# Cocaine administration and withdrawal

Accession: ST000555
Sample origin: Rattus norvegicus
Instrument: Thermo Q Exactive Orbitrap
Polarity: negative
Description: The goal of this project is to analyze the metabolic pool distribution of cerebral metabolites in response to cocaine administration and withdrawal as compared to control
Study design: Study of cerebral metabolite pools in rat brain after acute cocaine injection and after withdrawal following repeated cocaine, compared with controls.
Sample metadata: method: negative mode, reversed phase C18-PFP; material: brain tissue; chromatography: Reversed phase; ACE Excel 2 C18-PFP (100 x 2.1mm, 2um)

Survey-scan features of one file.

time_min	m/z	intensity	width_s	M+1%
0.68	430.0	2.2e4	4	-
0.68	725.9	2.1e4	3	73
0.68	890.0	2.1e4	3	-
0.68	103.0	2.1e4	2	-
0.68	771.8	2.1e4	5	-
0.68	159.0	2.1e4	4	-
0.68	776.9	2.1e4	5	-
0.68	232.1	2.1e4	2	-
0.68	273.0	1.7e4	5	-
0.68	878.2	1.7e4	3	-
0.68	980.1	1.6e4	2	-
0.68	194.1	1.6e4	3	-
0.68	879.9	1.6e4	5	-
0.68	539.2	1.6e4	3	-
0.68	303.2	1.5e4	4	-
0.68	897.3	1.4e4	3	-
0.68	572.3	1.3e4	2	-
0.68	337.9	1.2e4	3	-
0.68	425.0	1.2e4	3	-
0.68	920.0	1.0e4	2	-
0.68	251.0	4.5e4	5	-
0.68	307.1	4.1e4	5	-
0.68	353.1	3.8e4	2	-
0.68	390.9	3.7e4	2	-
0.68	395.0	3.2e4	4	-
0.68	340.1	3.2e4	3	-
0.68	363.1	2.7e4	4	-
0.68	598.9	2.6e4	3	-
0.68	151.1	2.4e4	2	-
0.68	228.1	2.3e4	2	-
0.68	850.7	2.2e4	2	-
0.68	591.2	1.9e4	2	-
0.68	829.1	1.9e4	2	-
0.68	871.0	1.8e4	2	-
0.68	574.9	1.6e4	2	-
0.68	235.0	1.4e4	2	-
0.68	732.9	1.4e4	3	-
0.68	433.1	1.3e4	4	-
0.69	189.1	4.4e4	3	-
0.69	205.0	4.3e4	1	-
